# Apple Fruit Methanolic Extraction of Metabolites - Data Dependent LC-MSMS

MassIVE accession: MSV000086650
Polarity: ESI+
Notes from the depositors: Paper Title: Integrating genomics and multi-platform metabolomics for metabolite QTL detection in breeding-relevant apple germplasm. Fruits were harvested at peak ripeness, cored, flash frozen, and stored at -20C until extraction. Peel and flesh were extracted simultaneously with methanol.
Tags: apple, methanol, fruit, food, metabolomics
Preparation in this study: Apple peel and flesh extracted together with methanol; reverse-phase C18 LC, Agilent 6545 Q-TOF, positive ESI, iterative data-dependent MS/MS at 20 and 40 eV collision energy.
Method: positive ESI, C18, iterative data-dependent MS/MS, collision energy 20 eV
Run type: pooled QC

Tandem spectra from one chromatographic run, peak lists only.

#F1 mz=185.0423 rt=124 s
peak, m/z, 相対強度
1, 57.071, 5
2, 57.935, 11
3, 58.942, 13
4, 72.938, 8
5, 81.033, 6
6, 83.050, 5
7, 84.946, 6
8, 84.960, 37
9, 98.962, 100
10, 98.982, 6
11, 99.968, 50
12, 101.934, 10
13, 110.974, 9
14, 120.995, 4
15, 157.145, 5
16, 164.988, 10
17, 165.996, 4
18, 166.979, 4

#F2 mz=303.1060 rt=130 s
peak, m/z, 相対強度
1, 73.029, 3
2, 85.029, 4
3, 97.030, 9
4, 124.075, 9
5, 141.051, 33
6, 157.997, 6
7, 168.927, 5
8, 181.013, 4
9, 185.041, 20
10, 201.004, 3
11, 203.053, 100
12, 207.012, 4
13, 221.011, 3
14, 243.062, 3
15, 268.117, 3
16, 303.106, 31

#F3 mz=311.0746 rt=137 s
peak, m/z, 相対強度
1, 85.026, 40
2, 93.070, 43
3, 113.060, 83
4, 114.097, 32
5, 136.061, 100
6, 141.976, 80
7, 149.019, 53
8, 156.066, 29
9, 174.051, 52
10, 177.055, 84
11, 180.085, 38
12, 186.975, 18
13, 198.970, 20
14, 213.101, 83
15, 227.047, 14
16, 268.097, 45
17, 304.804, 33
18, 311.077, 63

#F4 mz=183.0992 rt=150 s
peak, m/z, 相対強度
1, 56.943, 79
2, 61.030, 4
3, 69.034, 4
4, 97.969, 100
5, 100.933, 18

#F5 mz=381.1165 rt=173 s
peak, m/z, 相対強度
1, 101.003, 2
2, 111.043, 1
3, 117.034, 2
4, 143.073, 1
5, 145.027, 1
6, 147.042, 1
7, 163.040, 12
8, 189.048, 1
9, 218.091, 3
10, 219.026, 1
11, 219.062, 3
12, 233.026, 2
13, 283.166, 1
14, 302.997, 1
15, 314.995, 1
16, 326.995, 1
17, 336.983, 1
18, 381.117, 100

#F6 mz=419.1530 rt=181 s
peak, m/z, 相対強度
1, 163.039, 15
2, 287.055, 100
3, 288.059, 7
4, 317.085, 62
5, 318.088, 5
6, 419.152, 67

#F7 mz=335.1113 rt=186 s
peak, m/z, 相対強度
1, 41.038, 15
2, 67.053, 14
3, 103.074, 17
4, 128.987, 25
5, 133.064, 38
6, 137.061, 27
7, 143.002, 14
8, 155.045, 21
9, 159.051, 17
10, 166.989, 18
11, 176.989, 19
12, 177.058, 15
13, 186.064, 16
14, 201.009, 56
15, 201.038, 19
16, 203.053, 74
17, 303.142, 15
18, 335.112, 100

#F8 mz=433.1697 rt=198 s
peak, m/z, 相対強度
1, 43.053, 3
2, 45.046, 4
3, 124.045, 3
4, 147.043, 22
5, 217.009, 9
6, 253.166, 5
7, 255.065, 5
8, 264.085, 4
9, 271.060, 30
10, 271.147, 4
11, 272.065, 8
12, 309.104, 3
13, 331.100, 89
14, 332.100, 7
15, 347.055, 7
16, 393.021, 4
17, 415.320, 4
18, 433.168, 100

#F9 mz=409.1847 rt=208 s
peak, m/z, 相対強度
1, 98.975, 3
2, 131.049, 3
3, 174.017, 5
4, 187.022, 4
5, 203.050, 3
6, 229.044, 5
7, 247.060, 6
8, 258.048, 3
9, 259.087, 4
10, 266.074, 4
11, 277.094, 3
12, 289.028, 6
13, 299.053, 3
14, 321.060, 3
15, 365.150, 4
16, 367.084, 3
17, 391.107, 4
18, 409.182, 100

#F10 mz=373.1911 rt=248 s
peak, m/z, 相対強度
1, 69.072, 4
2, 82.981, 5
3, 84.960, 12
4, 97.065, 6
5, 99.079, 5
6, 112.992, 34
7, 128.986, 13
8, 140.987, 11
9, 149.131, 8
10, 153.054, 6
11, 158.997, 24
12, 163.072, 6
13, 166.084, 5
14, 183.070, 6
15, 219.063, 6
16, 229.076, 100
17, 253.084, 4
18, 254.872, 5

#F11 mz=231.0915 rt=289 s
peak, m/z, 相対強度
1, 40.969, 5
2, 56.965, 54
3, 84.959, 100
4, 99.046, 7
5, 121.034, 4
6, 139.042, 13
7, 153.058, 8
8, 157.054, 6

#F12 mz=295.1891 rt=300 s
peak, m/z, 相対強度
1, 46.066, 6
2, 67.059, 18
3, 84.961, 21
4, 88.979, 4
5, 93.069, 34
6, 98.974, 3
7, 158.995, 6
8, 168.866, 6
9, 179.063, 6
10, 192.068, 8
11, 223.131, 14
12, 249.078, 15
13, 250.909, 6
14, 277.179, 5
15, 278.177, 4
16, 295.189, 100

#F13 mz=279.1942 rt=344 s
peak, m/z, 相対強度
1, 64.979, 9
2, 69.072, 56
3, 106.065, 20
4, 113.950, 27
5, 115.008, 16
6, 119.085, 25
7, 140.110, 13
8, 140.916, 14
9, 147.115, 10
10, 157.019, 47
11, 164.987, 20
12, 173.093, 8
13, 199.965, 32
14, 201.017, 10
15, 214.902, 6
16, 240.886, 15
17, 279.194, 100

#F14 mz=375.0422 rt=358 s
peak, m/z, 相対強度
1, 119.084, 30
2, 133.066, 44
3, 145.101, 18
4, 179.082, 23
5, 187.036, 28
6, 195.098, 56
7, 207.174, 18
8, 227.071, 27
9, 235.994, 11
10, 250.166, 11
11, 261.090, 14
12, 293.855, 20
13, 307.067, 19
14, 307.190, 13
15, 319.182, 11
16, 347.184, 16
17, 357.196, 25
18, 375.038, 100

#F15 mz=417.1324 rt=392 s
peak, m/z, 相対強度
1, 46.986, 13
2, 99.079, 14
3, 142.998, 21
4, 158.095, 33
5, 158.973, 14
6, 166.097, 15
7, 207.099, 22
8, 218.163, 22
9, 235.926, 9
10, 237.055, 100
11, 245.088, 15
12, 262.948, 23
13, 285.035, 19
14, 312.073, 15
15, 348.084, 49
16, 400.093, 13
17, 402.168, 13
18, 417.133, 36

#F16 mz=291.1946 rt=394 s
peak, m/z, 相対強度
1, 56.049, 11
2, 58.959, 45
3, 94.039, 5
4, 141.067, 27
5, 226.897, 23
6, 243.241, 13
7, 246.211, 12
8, 259.157, 10
9, 291.192, 100

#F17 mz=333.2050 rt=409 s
peak, m/z, 相対強度
1, 57.070, 8
2, 67.056, 10
3, 88.979, 7
4, 120.087, 8
5, 156.072, 8
6, 178.139, 17
7, 182.969, 5
8, 205.022, 4
9, 207.184, 10
10, 213.244, 18
11, 214.959, 14
12, 239.136, 18
13, 241.893, 6
14, 248.010, 13
15, 255.869, 10
16, 256.994, 5
17, 315.308, 7
18, 333.203, 100

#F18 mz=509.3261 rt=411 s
peak, m/z, 相対強度
1, 125.096, 1
2, 177.086, 1
3, 207.065, 1
4, 263.126, 2
5, 320.189, 1
6, 333.204, 3
7, 371.801, 2
8, 375.215, 2
9, 427.759, 1
10, 427.822, 2
11, 441.803, 4
12, 445.110, 1
13, 445.798, 6
14, 465.333, 3
15, 473.217, 1
16, 477.265, 2
17, 491.311, 1
18, 509.325, 100

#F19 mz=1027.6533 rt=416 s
peak, m/z, 相対強度
1, 525.321, 89
2, 526.323, 8
3, 1027.651, 100

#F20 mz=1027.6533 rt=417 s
peak, m/z, 相対強度
1, 525.320, 91
2, 526.320, 7
3, 1027.650, 100

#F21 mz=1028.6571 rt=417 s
peak, m/z, 相対強度
1, 525.319, 44
2, 526.324, 43
3, 527.332, 2
4, 1028.653, 100

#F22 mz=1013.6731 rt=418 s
peak, m/z, 相対強度
1, 511.341, 55
2, 512.346, 4
3, 525.320, 100
4, 526.322, 8
5, 1013.671, 43

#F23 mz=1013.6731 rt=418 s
peak, m/z, 相対強度
1, 511.340, 49
2, 512.345, 9
3, 525.320, 100
4, 526.323, 8
5, 1013.672, 30

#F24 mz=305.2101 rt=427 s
peak, m/z, 相対強度
1, 95.084, 4
2, 104.115, 6
3, 121.031, 4
4, 121.065, 6
5, 121.103, 8
6, 147.111, 5
7, 150.099, 2
8, 161.130, 8
9, 163.145, 4
10, 167.080, 6
11, 204.117, 3
12, 213.102, 4
13, 223.146, 8
14, 232.959, 2
15, 275.198, 52
16, 276.203, 12
17, 290.141, 3
18, 305.208, 100

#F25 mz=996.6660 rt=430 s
peak, m/z, 相対強度
1, 509.326, 99
2, 510.329, 100
3, 511.332, 6
4, 996.663, 12

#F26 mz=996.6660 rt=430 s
peak, m/z, 相対強度
1, 509.324, 90
2, 510.329, 100
3, 511.330, 8
4, 996.661, 12

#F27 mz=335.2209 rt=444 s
peak, m/z, 相対強度
1, 64.979, 7
2, 89.056, 4
3, 105.032, 4
4, 113.097, 8
5, 136.045, 5
6, 139.105, 7
7, 139.987, 9
8, 153.019, 3
9, 165.090, 11
10, 182.154, 4
11, 189.126, 10
12, 247.132, 100
13, 248.130, 3
14, 317.179, 35
15, 335.219, 16

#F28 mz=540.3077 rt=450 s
peak, m/z, 相対強度
1, 55.055, 7
2, 86.095, 21
3, 101.069, 7
4, 146.982, 100
5, 177.091, 8
6, 194.114, 7
7, 200.948, 9
8, 266.082, 6
9, 335.260, 22
10, 336.261, 9
11, 349.191, 6
12, 357.238, 16
13, 399.209, 6
14, 404.241, 8
15, 481.237, 83
16, 482.235, 6
17, 509.325, 49
18, 540.315, 93

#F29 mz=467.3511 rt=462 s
peak, m/z, 相対強度
1, 121.101, 1
2, 133.065, 2
3, 155.008, 1
4, 155.047, 1
5, 203.179, 1
6, 221.115, 1
7, 319.228, 1
8, 320.974, 1
9, 335.220, 1
10, 341.816, 1
11, 345.175, 1
12, 353.087, 1
13, 373.063, 1
14, 405.351, 1
15, 431.180, 1
16, 449.338, 1
17, 450.329, 1
18, 467.349, 100

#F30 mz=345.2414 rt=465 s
peak, m/z, 相対強度
1, 98.975, 14
2, 230.890, 11
3, 257.157, 4
4, 328.253, 3
5, 345.242, 100

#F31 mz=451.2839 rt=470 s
peak, m/z, 相対強度
1, 83.086, 3
2, 86.096, 4
3, 106.072, 4
4, 133.065, 61
5, 134.069, 8
6, 135.071, 5
7, 153.053, 4
8, 155.047, 68
9, 218.162, 3
10, 301.216, 41
11, 302.215, 6
12, 317.212, 5
13, 318.214, 13
14, 319.225, 100
15, 320.232, 9
16, 419.277, 18
17, 421.291, 4

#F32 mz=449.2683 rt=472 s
peak, m/z, 相対強度
1, 133.065, 12
2, 155.047, 8
3, 317.209, 100
4, 318.213, 7

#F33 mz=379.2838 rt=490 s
peak, m/z, 相対強度
1, 121.065, 26
2, 205.171, 11
3, 221.172, 26
4, 279.240, 14
5, 317.173, 19
6, 329.167, 3
7, 335.205, 5
8, 347.315, 19
9, 347.974, 7
10, 361.323, 7
11, 379.280, 100

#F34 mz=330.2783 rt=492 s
peak, m/z, 相対強度
1, 44.051, 22
2, 64.978, 25
3, 83.087, 19
4, 174.974, 21
5, 188.081, 26
6, 191.169, 4
7, 233.104, 9
8, 268.263, 5
9, 280.264, 8
10, 330.277, 100

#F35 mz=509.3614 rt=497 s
peak, m/z, 相対強度
1, 46.066, 5
2, 64.976, 4
3, 72.046, 5
4, 74.098, 3
5, 93.069, 8
6, 106.037, 3
7, 177.092, 3
8, 215.173, 5
9, 277.941, 3
10, 371.794, 9
11, 423.232, 3
12, 427.823, 3
13, 433.052, 4
14, 441.802, 7
15, 445.797, 37
16, 478.372, 3
17, 500.771, 5
18, 509.361, 100

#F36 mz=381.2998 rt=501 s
peak, m/z, 相対強度
1, 64.976, 26
2, 320.224, 15
3, 381.298, 100

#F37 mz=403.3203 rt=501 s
peak, m/z, 相対強度
1, 57.070, 24
2, 229.237, 27
3, 284.265, 16
4, 371.279, 7
5, 385.338, 5
6, 403.318, 100

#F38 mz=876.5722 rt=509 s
peak, m/z, 相対強度
1, 625.518, 3
2, 749.507, 6
3, 808.582, 100
4, 809.585, 16
5, 876.568, 15

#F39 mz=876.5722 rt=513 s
peak, m/z, 相対強度
1, 146.981, 5
2, 749.509, 6
3, 808.580, 100
4, 809.585, 20
5, 876.567, 22

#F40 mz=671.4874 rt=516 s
peak, m/z, 相対強度
1, 82.001, 1
2, 195.172, 2
3, 208.146, 1
4, 220.958, 2
5, 277.176, 1
6, 305.209, 1
7, 333.205, 4
8, 335.220, 2
9, 358.238, 3
10, 359.256, 1
11, 389.230, 2
12, 426.366, 2
13, 435.952, 2
14, 584.412, 1
15, 639.326, 1
16, 640.452, 1
17, 654.227, 1
18, 671.484, 100

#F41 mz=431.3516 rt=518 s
peak, m/z, 相対強度
1, 90.977, 31
2, 158.965, 20
3, 309.337, 2
4, 431.350, 100

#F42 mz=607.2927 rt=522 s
peak, m/z, 相対強度
1, 46.068, 2
2, 81.031, 4
3, 210.995, 2
4, 257.138, 3
5, 266.256, 2
6, 327.234, 3
7, 334.900, 2
8, 381.852, 2
9, 451.022, 2
10, 461.398, 2
11, 498.822, 3
12, 524.523, 2
13, 525.341, 2
14, 547.254, 3
15, 561.352, 4
16, 562.355, 2
17, 563.377, 2
18, 607.291, 100

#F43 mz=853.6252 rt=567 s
peak, m/z, 相対強度
1, 107.086, 1
2, 219.213, 1
3, 550.357, 1
4, 678.491, 1
5, 735.376, 1
6, 764.573, 1
7, 776.069, 1
8, 834.261, 1
9, 853.626, 100

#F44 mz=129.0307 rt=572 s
peak, m/z, 相対強度
1, 43.018, 4
2, 46.988, 43
3, 55.934, 9
4, 56.944, 4
5, 56.992, 7
6, 58.961, 6
7, 59.009, 11
8, 59.931, 9
9, 60.937, 3
10, 62.983, 11
11, 64.979, 6
12, 72.937, 4
13, 76.998, 100
14, 79.013, 43
15, 92.991, 8
16, 97.005, 75
17, 100.932, 5

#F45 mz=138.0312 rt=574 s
peak, m/z, 相対強度
1, 42.035, 19
2, 62.983, 14
3, 64.979, 95
4, 76.998, 13
5, 81.939, 3
6, 88.015, 9
7, 97.004, 24
8, 106.005, 100
